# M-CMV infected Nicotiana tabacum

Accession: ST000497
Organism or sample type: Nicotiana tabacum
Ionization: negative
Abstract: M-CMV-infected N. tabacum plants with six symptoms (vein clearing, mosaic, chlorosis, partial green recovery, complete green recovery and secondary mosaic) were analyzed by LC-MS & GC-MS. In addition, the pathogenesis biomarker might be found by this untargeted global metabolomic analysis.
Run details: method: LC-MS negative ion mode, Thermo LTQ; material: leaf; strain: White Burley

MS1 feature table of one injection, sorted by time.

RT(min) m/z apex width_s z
5.75 621.8 1.6e4 10 -
5.75 818.2 8.2e3 2 -
5.75 654.7 6.9e3 9 -
5.76 179.0 3.9e4 111 -
5.76 599.4 1.5e4 2 1
5.76 311.5 8.6e3 9 -
5.76 594.1 1.2e4 2 -
5.76 694.4 6.5e3 5 -
5.77 525.6 9.4e3 2 1
5.77 295.5 6.5e3 2 -
5.77 317.7 1.2e6 2 -
5.77 636.9 1.7e5 3 -
5.77 650.7 1.6e4 2 1
5.77 835.7 1.5e4 2 1
5.77 649.8 1.1e4 24 -
5.77 94.9 9.0e3 80 -
5.77 839.6 8.9e3 3 -
5.77 834.7 8.4e3 10 -
5.77 416.5 6.8e3 2 -
5.78 318.6 4.3e6 2 1
5.78 637.7 3.3e5 2 1
5.78 635.8 6.0e4 2 -
5.78 664.5 3.2e4 2 -
5.78 634.9 2.2e4 4 -
5.78 764.6 1.9e4 2 1
5.78 722.6 1.4e4 2 1
5.78 878.3 1.4e4 2 1
5.78 315.6 1.3e4 2 -
5.78 837.3 9.2e3 2 1
5.78 965.9 8.9e3 2 1
5.78 762.8 8.0e3 3 -
5.78 364.5 7.8e3 2 -
5.78 703.8 7.5e3 2 -
5.78 633.9 6.5e3 22 -
5.79 667.5 1.1e4 9 -
5.79 878.0 1.1e4 2 1
5.79 763.8 7.1e3 3 -
5.79 876.8 7.0e3 4 -
5.80 544.4 6.2e3 2 -
5.80 646.8 7.4e4 46 -
5.81 620.0 7.3e3 5 -
5.82 301.0 1.6e4 2 -
5.82 602.5 1.4e4 4 1
5.82 329.2 1.1e4 9 1
5.82 615.3 7.1e3 2 -
5.82 283.3 2.0e6 2 1
5.82 567.1 7.7e4 2 -
5.82 227.3 1.4e4 2 1
5.82 729.3 1.3e4 2 1
5.82 688.2 1.1e4 5 -
5.82 686.9 6.8e3 16 -
5.82 601.1 6.6e3 2 -
5.83 659.7 2.5e4 20 -
5.83 641.4 1.1e4 3 -
5.84 644.8 2.0e4 39 -
5.84 372.8 7.4e3 8 -
5.85 345.4 4.5e5 46 1
5.85 559.6 1.2e5 22 1
5.85 517.6 9.7e4 30 1
5.85 648.8 2.5e4 38 -
5.85 417.5 1.2e4 29 -
5.85 712.6 1.2e4 6 1
5.85 92.2 1.1e4 8 -
5.85 873.1 8.3e3 3 -
5.85 448.6 6.8e3 38 -
5.85 445.5 1.9e5 42 1
5.85 357.1 1.4e5 3 1
5.85 403.5 1.0e5 30 -
5.85 759.7 5.1e4 29 1
5.85 717.7 3.7e4 21 1
5.85 645.8 3.7e4 31 -
5.85 356.3 3.2e4 3 -
5.85 91.0 2.0e4 3 -
5.85 790.7 1.3e4 46 -
5.85 373.2 1.3e4 5 -
5.85 667.1 7.2e3 6 -
5.85 676.4 6.9e3 3 1
5.85 592.7 6.4e3 11 -
5.85 385.1 6.2e3 3 -
5.86 400.9 2.6e5 3 1
5.86 831.7 2.9e4 47 -
5.86 135.0 2.4e4 4 -
5.86 874.7 1.6e4 33 -
5.86 459.6 1.4e4 30 -
5.86 399.0 1.4e4 5 -
5.86 418.6 8.7e3 3 1
5.86 638.9 8.3e3 4 -
5.86 689.1 7.5e3 8 1
5.86 666.0 6.2e3 6 -
5.87 647.8 3.5e4 39 -
5.87 405.5 1.8e4 28 -
5.87 309.4 1.0e4 2 1
5.87 506.6 9.8e3 7 -
5.87 666.4 6.9e3 5 -
5.87 744.7 7.8e3 2 -
5.87 460.6 7.3e3 21 -
5.88 106.9 1.5e4 6 -
5.88 821.8 1.4e4 8 1
5.90 819.7 6.2e4 8 1
5.90 745.3 4.3e4 5 1
5.90 632.7 9.2e3 32 -
5.92 570.1 8.3e3 2 -
5.93 480.4 1.4e5 2 1
5.93 543.1 1.5e4 2 1
5.93 396.8 8.3e3 4 -
5.94 106.8 1.6e4 22 -
5.94 541.3 1.5e4 2 -
5.94 353.1 8.5e3 3 -
5.94 397.2 6.9e3 3 -
5.95 396.4 6.9e3 4 -
5.96 886.2 2.4e4 17 1
5.97 885.3 2.3e4 18 -
5.97 599.4 8.2e3 2 1
5.99 871.4 1.4e4 24 -
6.00 872.3 1.5e4 19 -
6.00 106.3 8.0e3 3 -
6.00 745.6 6.8e3 4 -
6.02 173.0 2.9e4 53 -
6.02 527.5 1.0e4 2 1
6.02 685.5 1.0e4 9 -
6.02 747.3 8.2e3 6 -
6.02 392.7 6.2e3 9 -
6.03 845.3 9.5e3 9 -
6.05 907.4 8.3e3 4 1
6.06 667.4 7.7e3 21 -
6.06 858.6 7.0e3 4 -
6.07 884.6 8.3e3 8 -
6.13 329.2 2.9e4 2 1
6.14 373.0 5.5e4 3 1
6.14 328.6 1.0e4 2 -
6.15 832.7 2.3e4 50 -
6.15 858.5 6.9e3 3 -
6.17 311.4 2.1e4 3 1
6.17 859.2 1.8e4 20 1
6.19 506.5 6.2e3 5 -
6.20 833.7 1.7e4 19 -
6.20 844.9 9.1e3 9 -
6.21 845.5 1.3e4 11 1
6.21 843.7 7.7e3 4 -
6.21 819.3 7.3e3 9 -
6.22 329.0 3.9e5 2 1
6.22 255.3 2.0e5 2 1
6.22 135.0 6.1e4 2 1
6.22 90.9 4.6e4 2 -
6.22 371.5 2.0e4 3 -
6.22 862.2 1.4e4 9 -
6.22 848.3 1.2e4 8 -
6.22 847.4 1.2e4 3 -
6.23 372.9 6.5e5 2 1
6.23 659.2 2.8e4 2 -
6.23 184.1 1.4e4 122 -
6.23 721.7 1.3e4 4 1
6.23 861.3 9.2e3 10 -
6.23 743.6 8.1e3 4 1
6.23 167.1 6.2e3 6 -
6.24 741.6 2.0e4 3 1
6.24 791.6 1.5e4 3 -
6.27 144.9 4.3e4 12 -
6.30 228.8 7.7e3 9 -
6.41 92.2 1.1e4 21 -
